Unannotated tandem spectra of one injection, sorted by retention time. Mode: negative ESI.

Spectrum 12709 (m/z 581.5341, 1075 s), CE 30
[
peak 60.925 I=1086
peak 71.013 I=1250
peak 91.021 I=10000
peak 99.008 I=1126
peak 101.067 I=1008
peak 154.928 I=1093
peak 211.973 I=2734
peak 211.986 I=7168
peak 254.196 I=1201
peak 265.989 I=1069
peak 282.227 I=1256
peak 398.858 I=1081
peak 565.502 I=8164
peak 581.538 I=1885
]

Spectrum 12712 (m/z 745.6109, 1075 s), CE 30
[
peak 58.014 I=6011
peak 61.987 I=6660
peak 88.032 I=6504
peak 319.834 I=7432
peak 458.650 I=6377
peak 604.077 I=6548
peak 699.604 I=10000
]

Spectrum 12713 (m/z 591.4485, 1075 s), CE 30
[
peak 56.979 I=3066
peak 62.011 I=3728
peak 74.989 I=3164
peak 76.932 I=3958
peak 93.115 I=3210
peak 160.173 I=3630
peak 180.986 I=3760
peak 221.077 I=3215
peak 523.510 I=10000
]

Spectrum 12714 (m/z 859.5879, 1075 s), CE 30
[
peak 77.985 I=635
peak 84.038 I=697
peak 100.933 I=7144
peak 115.920 I=10000
peak 158.975 I=7837
peak 293.309 I=632
peak 514.891 I=735
peak 523.703 I=798
peak 532.708 I=701
peak 605.954 I=613
]

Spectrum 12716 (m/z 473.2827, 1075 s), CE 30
[
peak 56.978 I=359
peak 116.097 I=358
peak 205.849 I=430
peak 210.869 I=555
peak 210.888 I=1416
peak 210.908 I=419
peak 222.748 I=365
peak 317.081 I=485
peak 387.014 I=394
peak 436.927 I=380
peak 465.371 I=452
peak 473.282 I=10000
]

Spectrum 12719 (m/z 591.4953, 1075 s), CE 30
[
peak 61.987 I=7449
peak 93.867 I=5025
peak 121.034 I=4528
peak 140.165 I=4310
peak 173.207 I=5595
peak 313.854 I=5300
peak 523.511 I=10000
peak 524.792 I=4752
]

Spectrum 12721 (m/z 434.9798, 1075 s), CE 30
[
peak 73.049 I=8027
peak 169.044 I=8711
peak 207.120 I=10000
peak 389.956 I=9336
peak 391.394 I=9189
]

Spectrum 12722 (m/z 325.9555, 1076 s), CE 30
[
peak 110.059 I=1188
peak 128.009 I=10000
peak 189.104 I=1240
peak 195.246 I=1123
peak 206.775 I=1249
peak 243.245 I=1375
peak 257.968 I=2412
peak 262.925 I=1244
]

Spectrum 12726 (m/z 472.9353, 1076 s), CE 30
[
peak 81.942 I=782
peak 109.079 I=749
peak 138.008 I=906
peak 210.995 I=10000
]

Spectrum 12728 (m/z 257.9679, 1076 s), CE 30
[
peak 128.009 I=10000
peak 130.997 I=527
peak 145.941 I=657
peak 162.128 I=538
peak 171.956 I=1631
peak 198.946 I=579
]

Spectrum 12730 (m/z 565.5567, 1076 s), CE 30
[
peak 59.013 I=10000
peak 61.979 I=470
peak 72.918 I=455
peak 75.895 I=397
peak 91.021 I=621
peak 92.058 I=425
peak 146.943 I=452
peak 187.003 I=420
peak 521.530 I=556
peak 535.546 I=3418
peak 565.558 I=4910
]

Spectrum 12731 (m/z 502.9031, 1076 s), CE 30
[
peak 112.021 I=8052
peak 271.789 I=9341
peak 309.358 I=8472
peak 370.304 I=10000
peak 394.717 I=9565
peak 423.024 I=9727
]

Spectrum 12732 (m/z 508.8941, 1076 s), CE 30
[
peak 59.013 I=10000
peak 77.920 I=831
peak 103.856 I=883
peak 131.097 I=836
peak 345.025 I=876
peak 464.311 I=1006
peak 467.701 I=907
peak 479.484 I=3728
peak 488.341 I=912
]

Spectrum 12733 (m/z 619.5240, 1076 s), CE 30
[
peak 59.013 I=4009
peak 72.909 I=2917
peak 92.947 I=2539
peak 94.979 I=2366
peak 150.838 I=2461
peak 150.988 I=10000
peak 254.314 I=2722
peak 263.968 I=2510
peak 341.685 I=2485
peak 363.182 I=2430
peak 393.435 I=3198
peak 426.436 I=2693
peak 472.936 I=2568
peak 551.542 I=5830
]

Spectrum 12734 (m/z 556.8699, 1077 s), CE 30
[
peak 93.017 I=10000
peak 106.870 I=2446
peak 206.259 I=2625
peak 284.022 I=2622
peak 464.457 I=3080
peak 484.326 I=2538
]

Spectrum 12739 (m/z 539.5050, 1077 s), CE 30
[
peak 56.022 I=1032
peak 59.013 I=2681
peak 72.992 I=1016
peak 75.008 I=817
peak 91.021 I=2905
peak 105.031 I=814
peak 195.083 I=804
peak 211.010 I=10000
peak 251.286 I=793
peak 264.281 I=802
peak 421.906 I=771
peak 509.521 I=1680
peak 523.456 I=2002
peak 539.503 I=7617
]

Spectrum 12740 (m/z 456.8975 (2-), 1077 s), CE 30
[
peak 72.332 I=3328
peak 76.359 I=3157
peak 89.645 I=3271
peak 130.734 I=3159
peak 210.987 I=10000
peak 211.008 I=9753
peak 214.590 I=8502
peak 214.601 I=7889
peak 239.499 I=3168
peak 249.531 I=3309
peak 302.592 I=5152
peak 302.610 I=3676
peak 424.120 I=3338
peak 699.767 I=3360
]

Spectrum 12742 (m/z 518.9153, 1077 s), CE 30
[
peak 65.679 I=732
peak 69.253 I=798
peak 70.526 I=721
peak 77.430 I=815
peak 103.251 I=818
peak 111.562 I=722
peak 124.224 I=694
peak 130.636 I=769
peak 210.636 I=1487
peak 210.646 I=10000
peak 243.706 I=713
peak 256.436 I=681
peak 287.348 I=710
peak 302.592 I=1215
]

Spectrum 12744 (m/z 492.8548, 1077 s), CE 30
[
peak 63.073 I=6313
peak 175.940 I=6118
peak 178.071 I=6387
peak 181.220 I=6763
peak 224.988 I=6294
peak 278.784 I=7358
peak 288.333 I=7134
peak 425.400 I=10000
peak 436.334 I=6562
]

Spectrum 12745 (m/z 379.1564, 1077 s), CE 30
[
peak 151.062 I=516
peak 169.137 I=511
peak 174.955 I=6567
peak 218.100 I=471
peak 303.969 I=569
peak 311.168 I=10000
peak 313.271 I=614
peak 350.005 I=518
]

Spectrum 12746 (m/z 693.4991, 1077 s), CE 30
[
peak 91.021 I=3306
peak 150.988 I=10000
peak 225.008 I=3860
peak 617.577 I=2910
]

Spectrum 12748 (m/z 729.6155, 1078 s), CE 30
[
peak 147.966 I=7925
peak 165.040 I=8062
peak 282.937 I=10000
peak 512.206 I=8218
peak 551.778 I=8467
peak 683.608 I=9775
]

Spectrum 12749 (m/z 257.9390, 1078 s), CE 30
[
peak 128.009 I=2401
peak 145.941 I=334
peak 165.812 I=124
peak 171.956 I=225
peak 173.890 I=127
peak 180.994 I=126
peak 257.939 I=10000
]

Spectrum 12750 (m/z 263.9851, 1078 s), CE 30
[
peak 128.009 I=10000
peak 152.978 I=209
peak 195.984 I=246
peak 195.997 I=227
]

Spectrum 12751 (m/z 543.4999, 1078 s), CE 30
[
peak 59.995 I=1964
peak 62.079 I=2391
peak 88.016 I=2118
peak 94.926 I=2175
peak 122.859 I=2018
peak 162.164 I=2083
peak 185.162 I=2026
peak 212.254 I=6196
peak 212.267 I=10000
peak 415.909 I=2280
peak 429.159 I=2272
]

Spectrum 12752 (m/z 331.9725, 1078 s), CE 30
[
peak 112.985 I=1221
peak 128.009 I=10000
peak 186.171 I=909
peak 195.984 I=1731
peak 212.242 I=1718
peak 212.265 I=1174
peak 217.979 I=5044
]

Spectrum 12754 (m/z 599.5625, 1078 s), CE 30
[
peak 53.914 I=967
peak 91.021 I=1199
peak 154.075 I=1130
peak 162.157 I=1180
peak 210.824 I=3513
peak 210.837 I=10000
peak 251.994 I=1111
peak 308.272 I=1030
peak 406.965 I=1118
]

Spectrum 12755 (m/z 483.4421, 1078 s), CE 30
[
peak 59.013 I=1328
peak 69.966 I=573
peak 72.992 I=1134
peak 75.008 I=639
peak 79.042 I=503
peak 85.028 I=919
peak 91.021 I=1366
peak 92.114 I=530
peak 173.955 I=565
peak 210.262 I=5859
peak 279.950 I=967
peak 465.846 I=566
peak 467.392 I=1262
peak 483.441 I=10000
]

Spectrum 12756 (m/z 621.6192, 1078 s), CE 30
[
peak 51.026 I=1542
peak 59.013 I=10000
peak 61.067 I=1259
peak 91.021 I=2244
peak 108.947 I=1392
peak 128.046 I=1321
peak 190.779 I=1268
peak 273.058 I=1539
peak 310.126 I=1381
peak 421.094 I=1469
peak 462.815 I=1395
peak 587.684 I=1595
peak 591.609 I=3201
peak 621.620 I=5151
]

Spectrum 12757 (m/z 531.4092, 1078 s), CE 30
[
peak 59.077 I=790
peak 66.911 I=736
peak 88.126 I=766
peak 95.124 I=726
peak 95.887 I=737
peak 104.858 I=728
peak 140.110 I=777
peak 210.810 I=10000
peak 229.279 I=709
peak 243.803 I=787
peak 326.240 I=725
peak 447.537 I=805
peak 459.563 I=826
]

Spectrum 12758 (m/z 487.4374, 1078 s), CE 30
[
peak 162.152 I=4399
peak 165.158 I=3379
peak 194.179 I=3835
peak 210.790 I=8076
peak 210.806 I=10000
peak 375.155 I=4260
]

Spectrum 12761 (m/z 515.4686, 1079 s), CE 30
[
peak 95.094 I=9116
peak 172.219 I=8965
peak 299.330 I=8652
peak 309.009 I=8760
peak 391.695 I=8521
peak 492.297 I=10000
]

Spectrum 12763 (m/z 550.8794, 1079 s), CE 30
[
peak 59.013 I=10000
peak 127.982 I=2408
peak 173.125 I=2505
peak 213.107 I=2617
peak 213.116 I=7817
peak 213.128 I=7412
peak 346.132 I=2443
peak 396.036 I=2881
peak 441.690 I=2974
peak 521.530 I=6196
]

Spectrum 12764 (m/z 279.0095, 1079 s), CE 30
[
peak 70.000 I=212
peak 128.009 I=10000
peak 213.094 I=235
peak 213.114 I=474
peak 215.114 I=399
peak 232.924 I=662
]

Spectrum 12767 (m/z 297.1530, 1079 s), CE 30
[
peak 60.890 I=69
peak 67.944 I=84
peak 77.010 I=76
peak 117.079 I=80
peak 122.073 I=88
peak 149.009 I=90
peak 160.976 I=78
peak 217.942 I=74
peak 255.210 I=88
peak 264.984 I=105
peak 281.016 I=276
peak 283.904 I=78
peak 297.153 I=10000
]

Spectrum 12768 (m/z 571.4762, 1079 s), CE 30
[
peak 52.492 I=2371
peak 77.378 I=2462
peak 104.466 I=2974
peak 194.550 I=3486
peak 239.926 I=2207
peak 253.609 I=2627
peak 302.593 I=10000
peak 331.474 I=2695
peak 340.782 I=2981
peak 534.151 I=2747
]

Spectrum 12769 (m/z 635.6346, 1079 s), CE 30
[
peak 52.005 I=2257
peak 59.013 I=10000
peak 61.987 I=4895
peak 74.898 I=2190
peak 117.003 I=2310
peak 159.936 I=2191
peak 219.942 I=2407
peak 220.060 I=2133
peak 243.170 I=2028
peak 394.011 I=2876
peak 605.621 I=2886
peak 635.634 I=9521
]

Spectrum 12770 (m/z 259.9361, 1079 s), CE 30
[
peak 155.952 I=401
peak 211.270 I=374
peak 259.936 I=10000
]

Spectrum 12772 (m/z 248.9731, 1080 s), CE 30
[
peak 112.985 I=386
peak 248.973 I=10000
]

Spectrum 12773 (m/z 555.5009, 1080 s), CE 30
[
peak 91.021 I=1272
peak 93.017 I=5732
peak 109.991 I=370
peak 192.205 I=392
peak 269.767 I=394
peak 314.933 I=400
peak 463.453 I=914
peak 476.559 I=407
peak 481.278 I=383
peak 516.167 I=397
peak 535.491 I=886
peak 539.481 I=822
peak 552.496 I=410
peak 555.498 I=10000
]

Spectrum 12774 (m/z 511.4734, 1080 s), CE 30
[
peak 59.013 I=1288
peak 68.974 I=652
peak 69.080 I=705
peak 72.992 I=854
peak 91.021 I=3232
peak 93.118 I=729
peak 475.962 I=750
peak 495.425 I=1942
peak 511.472 I=10000
]

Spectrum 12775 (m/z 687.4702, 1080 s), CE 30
[
peak 61.983 I=2450
peak 112.985 I=10000
peak 337.014 I=2905
peak 397.320 I=2930
peak 416.314 I=3232
peak 485.104 I=2996
]

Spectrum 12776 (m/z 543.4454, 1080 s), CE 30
[
peak 88.007 I=9600
peak 146.003 I=7515
peak 162.089 I=8721
peak 201.012 I=8340
peak 207.996 I=8691
peak 213.252 I=8345
peak 233.233 I=9819
peak 348.429 I=9019
peak 401.185 I=8916
peak 428.410 I=8369
peak 435.485 I=10000
]

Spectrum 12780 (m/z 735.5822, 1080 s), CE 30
[
peak 61.975 I=1006
peak 81.104 I=1031
peak 84.935 I=1091
peak 143.837 I=864
peak 144.182 I=1032
peak 211.015 I=10000
peak 343.882 I=982
peak 381.318 I=1382
peak 627.497 I=1058
]

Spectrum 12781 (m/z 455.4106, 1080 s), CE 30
[
peak 59.013 I=1084
peak 72.992 I=1223
peak 75.007 I=726
peak 91.021 I=882
peak 185.949 I=632
peak 198.769 I=687
peak 207.912 I=695
peak 256.916 I=706
peak 294.966 I=774
peak 367.062 I=745
peak 412.406 I=781
peak 439.361 I=931
peak 455.410 I=10000
]

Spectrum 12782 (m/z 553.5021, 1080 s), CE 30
[
peak 59.013 I=1506
peak 74.990 I=1328
peak 76.992 I=847
peak 91.021 I=10000
peak 93.000 I=1011
peak 100.984 I=995
peak 132.982 I=884
peak 156.807 I=974
peak 158.133 I=895
peak 161.118 I=1039
peak 501.740 I=1022
peak 537.471 I=8188
]

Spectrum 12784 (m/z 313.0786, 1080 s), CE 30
[
peak 59.013 I=383
peak 61.987 I=290
peak 65.044 I=317
peak 74.990 I=807
peak 91.021 I=10000
peak 92.871 I=286
peak 93.000 I=338
peak 126.066 I=263
peak 162.173 I=312
peak 183.070 I=315
peak 183.082 I=314
peak 192.197 I=334
peak 297.047 I=303
]

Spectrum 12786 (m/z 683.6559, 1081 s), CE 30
[
peak 78.084 I=1494
peak 84.043 I=1715
peak 91.021 I=1968
peak 91.995 I=1493
peak 120.090 I=1586
peak 123.152 I=1768
peak 164.040 I=1545
peak 184.775 I=1484
peak 212.752 I=2852
peak 212.764 I=10000
peak 304.744 I=1788
peak 392.816 I=1642
peak 394.452 I=1608
peak 555.641 I=2202
]

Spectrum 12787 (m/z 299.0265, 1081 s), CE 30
[
peak 61.987 I=812
peak 69.993 I=587
peak 86.881 I=629
peak 243.095 I=658
peak 282.995 I=7334
peak 299.027 I=10000
]

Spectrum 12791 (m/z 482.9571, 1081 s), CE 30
[
peak 55.925 I=2331
peak 59.013 I=10000
peak 66.897 I=2259
peak 75.008 I=4910
peak 76.927 I=2303
peak 87.015 I=2644
peak 91.021 I=3519
peak 211.819 I=2623
peak 362.325 I=2236
peak 452.453 I=2698
peak 467.392 I=5584
]

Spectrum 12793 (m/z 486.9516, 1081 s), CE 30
[
peak 84.073 I=7686
peak 103.129 I=8516
peak 144.153 I=9585
peak 194.192 I=7783
peak 234.068 I=9141
peak 309.968 I=9775
peak 327.882 I=10000
]

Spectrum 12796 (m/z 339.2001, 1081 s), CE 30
[
peak 107.071 I=182
peak 117.967 I=169
peak 128.009 I=189
peak 155.873 I=170
peak 273.079 I=197
peak 339.200 I=10000
]

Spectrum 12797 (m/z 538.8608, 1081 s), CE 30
[
peak 59.013 I=9438
peak 90.896 I=711
peak 91.021 I=1194
peak 93.962 I=724
peak 145.121 I=687
peak 210.246 I=10000
peak 258.789 I=686
peak 315.794 I=872
peak 398.913 I=661
peak 458.433 I=718
peak 483.456 I=662
peak 508.518 I=2993
peak 523.457 I=873
peak 523.683 I=771
]

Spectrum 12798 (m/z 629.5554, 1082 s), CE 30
[
peak 64.997 I=572
peak 83.019 I=586
peak 97.032 I=598
peak 210.256 I=10000
peak 384.926 I=558
peak 606.476 I=541
peak 612.630 I=551
]

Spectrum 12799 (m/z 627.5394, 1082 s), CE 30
[
peak 78.057 I=4673
peak 91.021 I=10000
peak 97.976 I=4736
peak 130.161 I=5312
peak 275.931 I=4541
peak 324.096 I=4893
peak 503.475 I=5547
peak 539.406 I=5464
]

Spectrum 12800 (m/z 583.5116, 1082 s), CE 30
[
peak 59.901 I=904
peak 91.021 I=3567
peak 93.017 I=10000
peak 102.906 I=1027
peak 123.910 I=1079
peak 127.056 I=956
peak 131.827 I=1012
peak 162.071 I=1270
peak 507.724 I=1063
peak 553.599 I=1133
peak 563.526 I=1354
]

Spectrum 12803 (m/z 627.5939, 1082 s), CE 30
[
peak 53.053 I=8843
peak 55.030 I=7993
peak 277.977 I=8486
peak 314.202 I=7319
peak 446.353 I=7808
peak 473.224 I=6914
peak 508.663 I=10000
peak 576.531 I=8960
]

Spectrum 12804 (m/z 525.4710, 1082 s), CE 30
[
peak 59.013 I=1306
peak 74.990 I=741
peak 91.021 I=9058
peak 93.000 I=1650
peak 133.912 I=729
peak 336.678 I=853
peak 337.682 I=772
peak 476.824 I=847
peak 509.439 I=10000
]

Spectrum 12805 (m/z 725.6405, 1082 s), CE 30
[
peak 121.991 I=829
peak 140.132 I=867
peak 208.809 I=764
peak 210.754 I=10000
peak 226.830 I=799
peak 248.307 I=853
peak 275.343 I=795
peak 293.939 I=802
peak 356.038 I=893
peak 360.275 I=837
peak 417.361 I=775
peak 484.800 I=844
peak 497.129 I=910
peak 716.428 I=931
]

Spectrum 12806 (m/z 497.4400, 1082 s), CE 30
[
peak 51.999 I=947
peak 60.063 I=757
peak 69.079 I=873
peak 72.992 I=877
peak 91.021 I=6929
peak 170.093 I=875
peak 200.821 I=956
peak 210.761 I=1257
peak 217.911 I=833
peak 337.237 I=934
peak 450.512 I=819
peak 458.191 I=870
peak 481.408 I=10000
]

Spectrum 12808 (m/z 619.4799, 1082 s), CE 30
[
peak 84.894 I=994
peak 124.860 I=1056
peak 150.988 I=5010
peak 211.133 I=1941
peak 211.145 I=10000
peak 298.830 I=852
peak 320.373 I=900
peak 332.196 I=925
peak 335.254 I=873
peak 348.188 I=910
peak 497.745 I=1008
peak 551.544 I=1432
peak 554.839 I=948
peak 575.270 I=904
]

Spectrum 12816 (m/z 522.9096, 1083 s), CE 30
[
peak 59.013 I=10000
peak 87.882 I=1256
peak 114.868 I=1307
peak 182.814 I=1281
peak 274.798 I=1582
peak 300.095 I=1396
peak 305.217 I=1302
peak 477.502 I=1437
peak 479.483 I=2183
peak 493.500 I=7090
peak 516.933 I=1583
]

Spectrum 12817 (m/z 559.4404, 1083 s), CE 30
[
peak 57.897 I=8120
peak 100.888 I=8039
peak 125.109 I=9189
peak 262.878 I=9892
peak 381.398 I=10000
]

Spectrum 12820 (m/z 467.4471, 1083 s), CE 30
[
peak 51.938 I=403
peak 51.940 I=308
peak 59.013 I=5308
peak 87.044 I=770
peak 177.199 I=321
peak 189.025 I=293
peak 210.927 I=3440
peak 263.972 I=305
peak 421.442 I=1197
peak 423.421 I=3884
peak 437.436 I=2891
peak 450.284 I=319
peak 465.514 I=356
peak 467.447 I=10000
]

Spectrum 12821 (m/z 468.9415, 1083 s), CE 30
[
peak 54.010 I=3246
peak 57.919 I=2873
peak 59.013 I=10000
peak 75.008 I=3230
peak 91.021 I=5175
peak 144.140 I=3517
peak 418.061 I=3538
peak 424.422 I=4323
peak 438.440 I=6906
]

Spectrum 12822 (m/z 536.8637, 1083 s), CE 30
[
peak 59.013 I=10000
peak 147.051 I=1148
peak 170.956 I=1272
peak 235.997 I=1306
peak 236.759 I=1294
peak 266.787 I=1059
peak 275.064 I=1165
peak 395.308 I=1276
peak 443.201 I=1238
peak 487.770 I=1191
peak 488.916 I=1371
peak 492.482 I=1187
peak 507.515 I=2656
]

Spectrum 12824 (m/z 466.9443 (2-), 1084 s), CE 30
[
peak 87.044 I=1625
peak 210.888 I=1133
peak 210.929 I=4058
peak 210.949 I=1778
peak 214.590 I=2332
peak 214.601 I=1962
peak 302.600 I=2282
peak 421.440 I=1472
peak 423.420 I=10000
peak 437.437 I=6602
peak 497.238 I=1090
peak 516.845 I=1188
peak 919.468 I=1293
peak 928.145 I=1102
]

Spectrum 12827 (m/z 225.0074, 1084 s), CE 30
[
peak 120.107 I=232
peak 208.976 I=1597
peak 225.007 I=10000
]

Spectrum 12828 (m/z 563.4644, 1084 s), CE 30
[
peak 59.013 I=5363
peak 63.935 I=5248
peak 83.936 I=4718
peak 119.923 I=4698
peak 139.914 I=6371
peak 169.084 I=5974
peak 215.088 I=4840
peak 250.015 I=5265
peak 311.960 I=4796
peak 487.982 I=8113
peak 495.479 I=10000
]

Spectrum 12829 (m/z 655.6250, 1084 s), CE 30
[
peak 91.021 I=10000
peak 105.019 I=3552
peak 144.049 I=4150
peak 199.088 I=4270
peak 257.815 I=4419
peak 488.552 I=4275
peak 525.291 I=4976
peak 578.827 I=4656
]

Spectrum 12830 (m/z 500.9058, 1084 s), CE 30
[
peak 85.692 I=2512
peak 87.646 I=2574
peak 93.017 I=7097
peak 93.753 I=2496
peak 130.687 I=2522
peak 142.414 I=2628
peak 190.558 I=2551
peak 210.709 I=4341
peak 210.728 I=10000
peak 210.749 I=3227
peak 214.582 I=4125
peak 214.593 I=7750
peak 302.599 I=6027
peak 323.529 I=2932
]

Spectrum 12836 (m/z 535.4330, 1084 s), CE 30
[
peak 50.911 I=2966
peak 165.928 I=3054
peak 320.062 I=3562
peak 467.447 I=10000
peak 521.838 I=3472
]

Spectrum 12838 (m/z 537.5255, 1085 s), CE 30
[
peak 58.989 I=259
peak 59.013 I=10000
peak 88.994 I=276
peak 91.021 I=393
peak 126.069 I=254
peak 172.215 I=246
peak 273.247 I=257
peak 279.210 I=276
peak 294.943 I=280
peak 307.038 I=272
peak 351.059 I=268
peak 507.514 I=4705
peak 514.141 I=264
peak 537.525 I=6074
]

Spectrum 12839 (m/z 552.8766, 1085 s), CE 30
[
peak 59.013 I=10000
peak 62.945 I=1063
peak 84.939 I=1006
peak 91.021 I=5947
peak 155.879 I=1110
peak 237.953 I=1095
peak 316.240 I=1277
peak 341.088 I=1184
peak 367.753 I=1506
peak 374.101 I=1164
peak 390.434 I=1328
peak 508.518 I=1492
peak 522.534 I=4114
peak 537.471 I=3997
]

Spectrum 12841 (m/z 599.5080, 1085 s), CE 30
[
peak 91.021 I=10000
peak 93.017 I=8003
peak 216.861 I=7026
peak 221.798 I=6519
peak 237.167 I=7529
peak 544.181 I=7715
]

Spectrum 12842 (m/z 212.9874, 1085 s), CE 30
[
peak 61.987 I=266
peak 107.854 I=273
peak 112.130 I=253
peak 112.985 I=409
peak 118.923 I=1458
peak 128.009 I=10000
peak 166.993 I=442
peak 168.989 I=2278
peak 169.123 I=370
peak 174.179 I=296
]

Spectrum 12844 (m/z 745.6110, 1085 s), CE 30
[
peak 61.987 I=5957
peak 106.083 I=4041
peak 141.036 I=4041
peak 242.305 I=4075
peak 283.333 I=4895
peak 291.173 I=4133
peak 348.935 I=4883
peak 432.669 I=4358
peak 651.492 I=5229
peak 699.879 I=10000
]

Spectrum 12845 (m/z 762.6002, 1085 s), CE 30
[
peak 61.987 I=10000
peak 112.985 I=459
peak 127.041 I=244
peak 251.006 I=238
peak 286.858 I=251
peak 511.421 I=246
peak 599.432 I=263
]

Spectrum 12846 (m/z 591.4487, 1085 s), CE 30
[
peak 56.963 I=4688
peak 59.013 I=6841
peak 76.031 I=4526
peak 106.075 I=5083
peak 113.074 I=4294
peak 135.833 I=4336
peak 136.116 I=4141
peak 287.121 I=4990
peak 471.133 I=5410
peak 523.510 I=10000
]

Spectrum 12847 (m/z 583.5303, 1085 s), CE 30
[
peak 58.019 I=560
peak 68.918 I=531
peak 91.021 I=1716
peak 93.017 I=5220
peak 278.101 I=539
peak 467.117 I=575
peak 491.484 I=1342
peak 563.522 I=1917
peak 583.530 I=10000
]

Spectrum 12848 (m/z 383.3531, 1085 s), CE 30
[
peak 59.013 I=3418
peak 63.069 I=1266
peak 80.878 I=1512
peak 105.126 I=1270
peak 325.184 I=1910
peak 326.997 I=1481
peak 327.079 I=1354
peak 355.879 I=1428
peak 383.354 I=10000
]

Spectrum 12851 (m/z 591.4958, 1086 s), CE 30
[
peak 61.987 I=1530
peak 111.886 I=1653
peak 128.969 I=1779
peak 210.883 I=2773
peak 210.892 I=10000
peak 210.905 I=9727
peak 307.712 I=1635
peak 330.113 I=1875
peak 455.410 I=2183
peak 520.009 I=1958
peak 523.511 I=2598
peak 557.071 I=1858
]

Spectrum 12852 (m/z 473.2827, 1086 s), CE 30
[
peak 65.053 I=334
peak 89.901 I=361
peak 95.073 I=346
peak 103.074 I=331
peak 103.124 I=415
peak 128.087 I=333
peak 172.830 I=396
peak 283.758 I=351
peak 473.283 I=10000
]

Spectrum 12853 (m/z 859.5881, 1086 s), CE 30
[
peak 78.870 I=591
peak 100.933 I=5854
peak 115.920 I=8979
peak 158.975 I=10000
peak 173.991 I=684
peak 208.242 I=609
peak 406.194 I=734
peak 822.322 I=677
peak 857.086 I=721
]

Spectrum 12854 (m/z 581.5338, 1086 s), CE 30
[
peak 56.063 I=1193
peak 62.030 I=1069
peak 71.012 I=1129
peak 91.021 I=9014
peak 206.792 I=1224
peak 369.019 I=1345
peak 505.788 I=1406
peak 565.501 I=10000
peak 581.538 I=2061
]

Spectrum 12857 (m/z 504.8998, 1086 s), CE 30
[
peak 66.936 I=7075
peak 128.010 I=8525
peak 358.153 I=9326
peak 389.975 I=10000
peak 490.029 I=9204
]

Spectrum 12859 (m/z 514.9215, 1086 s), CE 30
[
peak 96.059 I=809
peak 169.955 I=840
peak 174.956 I=787
peak 210.842 I=1776
peak 210.849 I=10000
peak 210.863 I=1565
peak 286.329 I=831
peak 311.168 I=1199
peak 326.019 I=908
peak 379.823 I=851
peak 390.403 I=796
peak 396.452 I=828
]

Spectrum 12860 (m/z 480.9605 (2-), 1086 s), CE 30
[
peak 195.217 I=1468
peak 201.836 I=1374
peak 210.832 I=4046
peak 210.837 I=3935
peak 210.855 I=2028
peak 214.594 I=2621
peak 214.604 I=2181
peak 302.594 I=2804
peak 317.177 I=1376
peak 344.876 I=3203
peak 393.889 I=1414
peak 409.312 I=4570
peak 435.457 I=1714
peak 451.451 I=10000
]

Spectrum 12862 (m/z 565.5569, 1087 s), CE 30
[
peak 55.905 I=401
peak 59.013 I=10000
peak 85.028 I=403
peak 91.021 I=580
peak 96.934 I=424
peak 148.070 I=401
peak 327.064 I=514
peak 376.041 I=444
peak 535.545 I=3708
peak 565.555 I=5317
]

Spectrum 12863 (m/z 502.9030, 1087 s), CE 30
[
peak 164.178 I=920
peak 211.983 I=10000
peak 224.123 I=1151
peak 356.733 I=943
peak 467.484 I=1054
]

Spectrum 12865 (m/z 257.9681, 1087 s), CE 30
[
peak 76.988 I=478
peak 87.090 I=503
peak 106.902 I=545
peak 107.970 I=457
peak 108.042 I=511
peak 128.009 I=10000
peak 137.155 I=502
peak 145.941 I=1028
peak 168.956 I=591
peak 171.955 I=1149
peak 173.955 I=533
peak 186.791 I=508
peak 211.174 I=6084
peak 252.905 I=570
]

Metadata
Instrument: Thermo Q Exactive HF-X Orbitrap
Study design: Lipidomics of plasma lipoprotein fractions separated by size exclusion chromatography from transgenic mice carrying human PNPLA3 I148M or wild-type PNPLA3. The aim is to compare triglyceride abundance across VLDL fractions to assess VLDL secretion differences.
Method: reversed phase C30, polarity switching
Run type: pooled QC
This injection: material: Blood (plasma); chromatography: Reversed phase; Thermo Accucore C30 (150 x 2.1 mm, 2.6 µm); sample source: Plasma VLDL Fraction
Title: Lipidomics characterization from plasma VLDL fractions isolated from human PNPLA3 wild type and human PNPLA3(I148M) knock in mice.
